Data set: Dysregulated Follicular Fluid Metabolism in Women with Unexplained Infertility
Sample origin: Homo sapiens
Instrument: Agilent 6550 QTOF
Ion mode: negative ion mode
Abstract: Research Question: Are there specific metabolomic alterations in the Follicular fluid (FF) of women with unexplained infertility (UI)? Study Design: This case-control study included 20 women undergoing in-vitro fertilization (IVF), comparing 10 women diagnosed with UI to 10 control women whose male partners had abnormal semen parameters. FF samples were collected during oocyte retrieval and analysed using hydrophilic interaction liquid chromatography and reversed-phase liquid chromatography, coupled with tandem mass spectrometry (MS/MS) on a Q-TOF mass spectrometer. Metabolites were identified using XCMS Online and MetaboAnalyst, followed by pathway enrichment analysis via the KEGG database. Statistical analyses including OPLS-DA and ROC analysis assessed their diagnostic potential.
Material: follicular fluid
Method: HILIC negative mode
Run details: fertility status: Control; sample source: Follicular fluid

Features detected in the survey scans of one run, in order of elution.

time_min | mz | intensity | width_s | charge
9.62 | 209.0028 | 3.8e2 | 13 | -
9.64 | 171.0188 | 6.5e2 | 51 | -
9.64 | 177.0212 | 3.5e2 | 12 | -
9.64 | 138.8597 | 3.4e2 | 32 | -
9.65 | 255.2321 | 8.4e2 | 129 | -
9.65 | 276.9942 | 5.6e2 | 26 | -
9.65 | 190.9972 | 5.2e2 | 18 | -
9.65 | 178.8231 | 4.5e2 | 29 | -
9.65 | 257.0022 | 4.3e2 | 13 | -
9.65 | 153.0193 | 4.2e2 | 12 | -
9.67 | 236.9955 | 4.1e2 | 9 | -
9.69 | 182.9876 | 3.7e2 | 11 | -
9.69 | 202.9951 | 3.1e2 | 23 | -
9.70 | 308.9987 | 6.2e2 | 40 | -
9.70 | 178.9897 | 4.6e2 | 14 | -
9.70 | 256.8234 | 4.2e2 | 15 | -
9.70 | 463.0872 | 3.8e2 | 16 | -
9.70 | 610.0537 | 3.1e2 | 9 | -
9.72 | 158.9787 | 6.5e2 | 43 | -
9.72 | 186.9981 | 4.6e2 | 32 | -
9.78 | 140.9955 | 4.9e2 | 18 | -
9.78 | 196.9839 | 4.3e2 | 18 | -
9.79 | 155.8665 | 5.1e2 | 9 | -
9.79 | 645.2397 | 3.5e2 | 8 | -
9.81 | 176.9985 | 5.2e2 | 19 | -
9.81 | 321.0018 | 5.2e2 | 11 | -
9.81 | 323.0137 | 5.1e2 | 12 | -
9.81 | 344.9985 | 4.3e2 | 23 | -
9.83 | 220.8453 | 5.5e2 | 30 | -
9.83 | 165.8364 | 3.8e2 | 16 | -
9.84 | 218.9857 | 4.9e2 | 10 | -
9.84 | 123.0076 | 4.3e2 | 49 | -
9.86 | 244.9841 | 6.0e2 | 41 | -
9.86 | 128.0105 | 5.5e2 | 30 | -
9.86 | 176.0432 | 4.0e2 | 23 | -
9.88 | 163.0020 | 9.3e2 | 60 | -
9.88 | 268.9997 | 5.0e2 | 11 | -
9.89 | 257.0731 | 4.3e2 | 20 | -
9.91 | 224.9962 | 7.9e2 | 24 | -
9.91 | 193.0872 | 5.4e2 | 50 | -
9.91 | 155.8639 | 5.3e2 | 56 | -
9.91 | 103.9192 | 4.1e2 | 18 | -
9.96 | 291.0061 | 7.2e2 | 24 | -
9.96 | 208.9940 | 4.6e2 | 16 | -
9.96 | 373.0077 | 3.2e2 | 19 | -
9.96 | 170.0165 | 2.9e2 | 13 | -
9.98 | 246.9995 | 5.1e2 | 10 | -
9.98 | 196.9863 | 4.5e2 | 11 | -
9.98 | 153.0187 | 3.9e2 | 13 | -
9.99 | 255.0789 | 7.4e2 | 25 | -
9.99 | 127.0031 | 6.0e2 | 47 | -
9.99 | 186.9933 | 4.6e2 | 12 | -
9.99 | 264.9926 | 4.0e2 | 22 | -
9.99 | 193.0502 | 3.8e2 | 16 | -
9.99 | 644.2473 | 3.7e2 | 17 | -
10.01 | 161.8408 | 8.9e2 | 56 | -
10.01 | 190.9983 | 7.6e2 | 11 | -
10.01 | 210.9974 | 5.3e2 | 12 | -
10.01 | 258.9998 | 4.7e2 | 9 | -
10.01 | 610.0588 | 4.0e2 | 14 | -
10.03 | 218.9900 | 6.6e2 | 11 | -
10.03 | 176.9995 | 5.2e2 | 5 | -
10.03 | 304.9859 | 4.8e2 | 11 | -
10.03 | 289.0074 | 4.2e2 | 9 | -
10.04 | 250.8581 | 3.4e2 | 9 | -
10.04 | 177.0397 | 2.9e2 | 11 | -
10.06 | 294.9845 | 3.8e2 | 7 | -
10.06 | 356.9986 | 3.7e2 | 11 | -
10.06 | 145.0124 | 2.8e2 | 11 | -
10.08 | 125.0231 | 9.0e2 | 60 | -
10.08 | 220.9832 | 5.1e2 | 22 | -
10.08 | 152.9961 | 4.1e2 | 20 | -
10.08 | 284.9942 | 2.7e2 | 6 | -
10.09 | 236.9946 | 8.6e2 | 10 | -
10.09 | 228.9906 | 6.0e2 | 50 | -
10.09 | 300.9921 | 4.2e2 | 7 | -
10.11 | 202.9930 | 4.9e2 | 9 | -
10.11 | 198.9552 | 4.3e2 | 29 | -
10.11 | 177.0220 | 4.1e2 | 8 | -
10.16 | 283.2631 | 6.9e2 | 23 | -
10.16 | 190.9939 | 6.7e2 | 22 | -
10.16 | 335.0413 | 3.2e2 | 25 | -
10.18 | 308.9937 | 5.6e2 | 21 | -
10.20 | 186.9979 | 7.0e2 | 24 | -
10.20 | 257.0025 | 6.7e2 | 11 | -
10.20 | 323.0037 | 4.5e2 | 15 | -
10.21 | 194.9883 | 8.8e2 | 39 | -
10.21 | 255.0785 | 7.2e2 | 16 | -
10.21 | 258.9991 | 6.9e2 | 5 | -
10.21 | 254.9872 | 6.5e2 | 11 | -
10.21 | 194.0810 | 4.4e2 | 16 | -
10.21 | 447.0514 | 4.1e2 | 12 | -
10.21 | 210.9735 | 3.7e2 | 20 | -
10.21 | 114.9891 | 3.5e2 | 13 | -
10.21 | 373.9030 | 3.5e2 | 8 | -
10.23 | 244.9862 | 7.8e2 | 23 | -
10.23 | 240.9896 | 7.5e2 | 18 | -
10.23 | 154.9890 | 5.9e2 | 5 | -
10.25 | 146.0241 | 4.9e2 | 13 | -
10.25 | 258.8184 | 4.9e2 | 23 | -
